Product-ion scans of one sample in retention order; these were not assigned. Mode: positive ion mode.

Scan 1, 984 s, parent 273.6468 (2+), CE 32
mass/charge: 51.9403, 67.9352, 201.8648, 202.8726, 203.8797, 212.9744, 218.8676, 219.8734, 220.8836, 221.8840
norm. int.: 17, 26, 27, 54, 30, 14, 63, 40, 100, 21

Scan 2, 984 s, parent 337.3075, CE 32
mass/charge: 67.9352, 189.0065, 202.8731, 203.8789, 218.8679, 219.8738, 220.8842, 290.9633, 308.9783, 335.1667
norm. int.: 20, 18, 74, 20, 100, 21, 66, 56, 57, 28

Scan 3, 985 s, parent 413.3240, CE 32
mass/charge: 181.0539, 189.0119, 195.0694, 231.0169, 245.0324, 259.0490, 273.0641, 287.0782, 301.1434, 413.3196
norm. int.: 6, 6, 5, 14, 16, 9, 5, 6, 21, 100

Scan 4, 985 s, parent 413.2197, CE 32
mass/charge: 131.0001, 171.0040, 181.0532, 189.0140, 195.0696, 231.0157, 245.0323, 259.0471, 273.0641, 301.1423
norm. int.: 22, 21, 27, 31, 20, 63, 77, 29, 24, 100

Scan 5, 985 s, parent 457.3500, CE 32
mass/charge: 80.9485, 114.9530, 146.9751, 153.8778, 171.9393, 204.8805, 302.7529, 337.1875, 457.3514
norm. int.: 1, 1, 1, 1, 1, 1, 1, 1, 100

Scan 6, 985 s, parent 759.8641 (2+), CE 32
mass/charge: 184.0736, 405.8770, 435.9178, 439.9149, 453.9305, 596.8989, 598.8919, 599.8917, 757.8677, 920.8384
norm. int.: 14, 12, 12, 34, 10, 19, 100, 31, 22, 10

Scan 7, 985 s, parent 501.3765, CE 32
mass/charge: 80.9477, 90.9551, 120.8395, 181.8923, 246.9333, 501.3770
norm. int.: 3, 1, 1, 1, 1, 100

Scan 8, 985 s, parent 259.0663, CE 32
mass/charge: 80.9480, 82.9448, 167.0187, 185.0297, 197.0295, 215.0401, 218.8679, 219.8760, 227.0475, 245.0508
norm. int.: 11, 9, 12, 33, 14, 100, 13, 11, 11, 97

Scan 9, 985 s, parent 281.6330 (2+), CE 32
mass/charge: 80.9477, 152.9850, 165.0911, 180.8878, 208.8835, 226.8936, 238.8946, 250.1783, 267.9594, 299.0615
norm. int.: 22, 17, 15, 23, 27, 22, 15, 100, 24, 33

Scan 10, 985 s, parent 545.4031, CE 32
mass/charge: 80.9484, 104.1087, 469.9045, 545.4047
norm. int.: 4, 2, 2, 100

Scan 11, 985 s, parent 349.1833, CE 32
mass/charge: 80.9482, 139.0145, 200.8788, 216.8737, 218.8880, 272.9813, 302.9473, 320.9550, 349.1818
norm. int.: 2, 2, 2, 2, 3, 8, 2, 4, 100

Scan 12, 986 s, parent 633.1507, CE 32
mass/charge: 57.0703, 80.9481, 81.0697, 82.9462, 83.0863, 95.0853, 98.0195, 264.2699, 267.2603, 633.1512
norm. int.: 2, 2, 2, 1, 1, 2, 1, 2, 1, 100

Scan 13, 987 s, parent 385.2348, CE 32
mass/charge: 80.9480, 81.8806, 82.9439, 149.0435, 163.0592, 181.0692, 197.0072, 266.9811, 287.1245, 299.0594
norm. int.: 100, 16, 21, 22, 65, 75, 17, 29, 26, 38

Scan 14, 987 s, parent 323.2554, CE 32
mass/charge: 72.9371, 84.9377, 190.8731, 206.8675, 208.8837, 220.8841, 248.8773, 290.9245, 308.9358, 323.2587
norm. int.: 33, 23, 55, 31, 100, 18, 17, 18, 83, 22

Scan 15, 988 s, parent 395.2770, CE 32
mass/charge: 80.9478, 82.9446, 148.8815, 173.0082, 188.9437, 218.8682, 395.2796
norm. int.: 6, 2, 1, 1, 2, 2, 100

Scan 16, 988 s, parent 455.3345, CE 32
mass/charge: 80.9485, 82.9454, 188.0336, 203.8820, 411.8613, 455.3372
norm. int.: 9, 5, 4, 9, 5, 100

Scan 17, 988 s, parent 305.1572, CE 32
mass/charge: 67.9351, 201.8660, 202.8733, 203.8808, 218.8683, 219.8747, 220.8841, 234.8999, 290.9627, 305.1587
norm. int.: 9, 10, 26, 8, 30, 12, 38, 6, 10, 100

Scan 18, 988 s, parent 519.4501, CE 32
mass/charge: 80.9483, 283.7431, 299.0650, 302.7810, 519.4537
norm. int.: 5, 2, 3, 3, 100

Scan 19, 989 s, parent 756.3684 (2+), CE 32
mass/charge: 337.2757, 405.8773, 439.9124, 449.2405, 594.9001, 596.8969, 598.8916, 599.8842, 612.9013, 914.8520
norm. int.: 45, 20, 41, 56, 20, 65, 100, 26, 25, 41

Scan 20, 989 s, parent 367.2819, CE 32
mass/charge: 75.1054, 367.2836
norm. int.: 8, 100

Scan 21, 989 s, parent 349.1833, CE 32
mass/charge: 80.9474, 139.0154, 144.8753, 200.8794, 216.8752, 218.8911, 272.9834, 302.9486, 320.9555, 349.1826
norm. int.: 2, 1, 1, 2, 3, 3, 8, 3, 4, 100

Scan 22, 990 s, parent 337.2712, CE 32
mass/charge: 67.9349, 201.8661, 202.8734, 218.8668, 219.8732, 220.8832, 242.9041, 290.9637, 308.9774, 337.2708
norm. int.: 3, 3, 9, 14, 3, 10, 3, 8, 9, 100

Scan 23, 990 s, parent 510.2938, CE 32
mass/charge: 62.9819, 124.9376, 167.9798, 182.9797, 185.9904, 226.0224, 449.2401, 467.2536, 478.2097, 510.2937
norm. int.: 4, 21, 63, 3, 3, 2, 100, 3, 2, 69

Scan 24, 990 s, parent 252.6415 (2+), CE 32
mass/charge: 87.0807, 98.9844, 141.0547, 175.0060, 180.9272, 195.9145, 197.1177, 210.8841, 220.0144, 461.2383
norm. int.: 28, 52, 39, 29, 17, 23, 100, 20, 19, 18

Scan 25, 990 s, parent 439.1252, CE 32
mass/charge: 74.0968, 80.9475, 184.0730, 439.1238
norm. int.: 1, 3, 7, 100

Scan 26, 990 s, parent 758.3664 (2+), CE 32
mass/charge: 184.0742, 405.8711, 439.9160, 596.8980, 598.8924, 599.8923, 755.8800, 916.8276, 917.8445, 918.8421
norm. int.: 31, 15, 34, 43, 100, 36, 13, 13, 16, 16

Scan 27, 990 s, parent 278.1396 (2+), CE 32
mass/charge: 72.9376, 80.9481, 149.9868, 208.8834, 209.8856, 216.9581, 229.9382, 236.1729, 478.1948, 480.2028
norm. int.: 42, 70, 69, 58, 44, 100, 56, 64, 63, 61

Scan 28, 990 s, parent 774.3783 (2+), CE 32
mass/charge: 439.9163, 440.9153, 596.8919, 598.8923, 599.8919, 757.8808, 758.8582, 916.8217, 917.8430, 918.8252
norm. int.: 59, 19, 19, 100, 47, 39, 26, 18, 19, 18

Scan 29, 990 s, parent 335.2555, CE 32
mass/charge: 80.9476, 91.0542, 200.8767, 216.8753, 218.8859, 303.1394, 335.2582
norm. int.: 15, 10, 6, 17, 7, 27, 100

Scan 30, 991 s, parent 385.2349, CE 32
mass/charge: 80.9479, 82.9440, 149.0443, 163.0588, 167.0519, 181.0713, 229.9586, 287.1223, 299.0571, 385.2326
norm. int.: 13, 2, 3, 7, 2, 11, 2, 6, 4, 100

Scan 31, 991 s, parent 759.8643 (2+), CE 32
mass/charge: 184.0737, 405.8749, 435.9235, 439.9165, 453.9234, 596.8982, 598.8915, 599.8921, 757.8693, 920.8352
norm. int.: 19, 14, 11, 34, 12, 16, 100, 32, 23, 9

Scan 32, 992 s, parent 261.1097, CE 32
mass/charge: 82.9452, 202.8738, 214.9297, 217.0395, 218.8688, 219.8754, 220.8788, 247.0500
norm. int.: 27, 36, 31, 71, 51, 32, 100, 94

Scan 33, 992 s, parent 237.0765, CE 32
mass/charge: 73.0463, 80.9475, 100.0756, 149.0582, 179.9183, 195.9101, 197.9253, 205.9951, 208.0701, 224.0631
norm. int.: 14, 19, 26, 44, 14, 15, 16, 16, 15, 100

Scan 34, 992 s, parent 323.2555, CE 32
mass/charge: 72.9373, 84.9377, 190.8728, 206.8671, 208.8834, 218.8653, 220.8837, 224.8793, 290.9229, 308.9354
norm. int.: 28, 20, 46, 27, 100, 20, 14, 19, 19, 75

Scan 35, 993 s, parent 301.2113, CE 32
mass/charge: 80.9476, 184.8892, 200.8910, 201.8949, 212.1338, 217.8918, 218.8666, 240.2330, 269.1054, 301.2107
norm. int.: 1, 1, 1, 1, 1, 1, 1, 1, 1, 100

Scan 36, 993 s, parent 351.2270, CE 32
mass/charge: 80.9482, 202.8735, 203.8780, 218.8683, 219.8734, 220.8838, 274.9792, 304.9418, 322.9550, 351.2263
norm. int.: 2, 13, 2, 10, 2, 10, 3, 12, 17, 100

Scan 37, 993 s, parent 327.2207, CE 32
mass/charge: 56.9648, 80.9480, 82.9446, 98.9842, 174.9912, 295.1948, 313.2050
norm. int.: 3, 5, 1, 16, 4, 45, 100

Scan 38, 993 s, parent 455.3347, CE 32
mass/charge: 50.5895, 50.5954, 113.8436, 455.3343
norm. int.: 3, 1, 1, 100

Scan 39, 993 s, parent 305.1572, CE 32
mass/charge: 67.9351, 201.8653, 202.8732, 203.8793, 218.8683, 219.8744, 220.8841, 234.8999, 290.9622, 305.1589
norm. int.: 10, 11, 27, 8, 34, 12, 45, 7, 13, 100

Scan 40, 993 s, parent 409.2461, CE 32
mass/charge: 158.9959, 170.9959, 173.0110, 174.9903, 185.0099, 189.0050, 313.1668, 331.1771, 345.1929, 349.1877
norm. int.: 26, 18, 27, 29, 13, 29, 68, 100, 18, 50

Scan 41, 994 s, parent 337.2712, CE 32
mass/charge: 202.8734, 203.8780, 218.8678, 219.8726, 220.8843, 242.9055, 290.9629, 308.9775, 335.1593, 337.2672
norm. int.: 71, 21, 100, 32, 78, 21, 63, 60, 25, 98

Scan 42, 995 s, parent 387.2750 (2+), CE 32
mass/charge: 57.0702, 71.0857, 85.1013, 95.0856, 109.1013, 208.9954, 241.0217, 242.0201, 254.1450, 433.2466
norm. int.: 68, 64, 41, 54, 32, 42, 100, 34, 87, 40

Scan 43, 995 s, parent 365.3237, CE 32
mass/charge: 63.0421, 81.0525, 99.0629, 202.8730, 218.8677, 220.8841, 291.2895, 336.9311, 337.9349, 365.3255
norm. int.: 1, 2, 12, 2, 4, 2, 2, 6, 1, 100

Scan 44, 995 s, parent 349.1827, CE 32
mass/charge: 100.9257, 139.0148, 196.9740, 200.8782, 216.8734, 218.8886, 272.9827, 302.9477, 320.9504, 349.1822
norm. int.: 1, 3, 1, 2, 3, 2, 11, 3, 4, 100

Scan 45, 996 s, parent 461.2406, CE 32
mass/charge: 134.9590, 148.9741, 150.9900, 166.9851, 194.9799, 233.0344, 247.0484, 341.1997, 341.3049, 415.2359
norm. int.: 9, 15, 38, 26, 100, 12, 11, 10, 10, 19

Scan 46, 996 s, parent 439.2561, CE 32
mass/charge: 80.9479, 184.0742, 342.8762
norm. int.: 100, 7, 3

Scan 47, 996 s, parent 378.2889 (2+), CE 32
mass/charge: 112.0283, 245.1590, 310.1339, 314.1657, 332.1761, 346.1938, 349.4117, 349.9098, 350.1873, 350.4059
norm. int.: 32, 24, 13, 49, 100, 14, 22, 17, 51, 13

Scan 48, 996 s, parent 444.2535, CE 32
mass/charge: 55.9348, 72.9372, 80.9480, 82.9447, 90.9482, 150.9676, 308.9359, 324.2276, 341.2350, 342.2410
norm. int.: 39, 78, 100, 37, 34, 36, 48, 68, 35, 99

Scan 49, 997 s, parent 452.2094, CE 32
mass/charge: 61.8993, 80.9482, 109.1008, 167.9837, 184.9514, 185.9491, 244.0518, 281.2399, 302.8003, 452.2096
norm. int.: 3, 7, 3, 11, 25, 100, 4, 4, 6, 4

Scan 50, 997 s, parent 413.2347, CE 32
mass/charge: 80.9475, 91.0540, 146.9733, 171.0041, 189.0155, 301.1409, 302.8204, 337.1774, 339.1998, 357.2082
norm. int.: 15, 13, 23, 19, 25, 100, 9, 10, 26, 45

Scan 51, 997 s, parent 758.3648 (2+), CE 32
mass/charge: 184.0735, 299.0625, 437.9203, 439.9159, 596.8954, 598.8911, 599.8925, 612.9006, 755.8740, 917.8415
norm. int.: 48, 25, 15, 40, 41, 100, 46, 14, 15, 20

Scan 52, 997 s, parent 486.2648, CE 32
mass/charge: 54.9960, 80.9479, 177.2271, 199.8889, 213.9035, 269.9637, 280.1887, 313.9570
norm. int.: 24, 77, 23, 34, 30, 47, 28, 100

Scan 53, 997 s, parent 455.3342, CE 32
mass/charge: 80.9478, 188.9447, 203.8801, 302.8004, 455.3327
norm. int.: 12, 5, 8, 8, 100

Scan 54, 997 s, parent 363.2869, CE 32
mass/charge: 80.9477, 140.9840, 170.9952, 189.0056, 203.0209, 223.0271, 225.0448, 237.0424, 334.9424, 363.2858
norm. int.: 9, 6, 7, 14, 6, 7, 8, 7, 6, 100

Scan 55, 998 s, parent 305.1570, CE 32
mass/charge: 67.9350, 201.8651, 202.8731, 203.8803, 218.8683, 219.8748, 220.8840, 234.9006, 290.9612, 305.1582
norm. int.: 8, 9, 24, 8, 29, 10, 37, 5, 9, 100

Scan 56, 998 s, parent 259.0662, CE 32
mass/charge: 80.9483, 82.9452, 167.0198, 185.0297, 197.0294, 215.0405, 218.8680, 219.8759, 227.0464, 245.0505
norm. int.: 10, 10, 12, 31, 15, 100, 12, 10, 10, 96

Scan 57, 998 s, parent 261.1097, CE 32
mass/charge: 82.9445, 187.0327, 202.8677, 217.0408, 220.8788, 247.0484
norm. int.: 29, 26, 30, 53, 100, 72

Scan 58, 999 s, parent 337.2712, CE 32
mass/charge: 189.0061, 202.8733, 218.8670, 220.8842, 290.9647, 308.9765, 323.2438, 333.1495, 335.1661, 337.2701
norm. int.: 18, 39, 53, 35, 30, 34, 22, 20, 100, 57

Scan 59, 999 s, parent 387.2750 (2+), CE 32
mass/charge: 80.9478, 82.9447, 135.4689, 142.4353, 355.0715, 469.5005
norm. int.: 100, 67, 28, 24, 64, 28

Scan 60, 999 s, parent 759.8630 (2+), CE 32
mass/charge: 184.0735, 439.9157, 453.9281, 596.9025, 598.8903, 599.8920, 600.8933, 757.8663, 759.8635, 920.8326
norm. int.: 42, 39, 12, 10, 100, 39, 14, 23, 11, 11

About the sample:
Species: Homo sapiens
MS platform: Thermo Q Exactive HF-X Orbitrap
Preparation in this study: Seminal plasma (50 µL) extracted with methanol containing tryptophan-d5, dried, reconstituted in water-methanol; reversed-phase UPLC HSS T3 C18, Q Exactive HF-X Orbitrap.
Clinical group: normal semen quality
Birth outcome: Not-live birth
Material: seminal plasma
Sample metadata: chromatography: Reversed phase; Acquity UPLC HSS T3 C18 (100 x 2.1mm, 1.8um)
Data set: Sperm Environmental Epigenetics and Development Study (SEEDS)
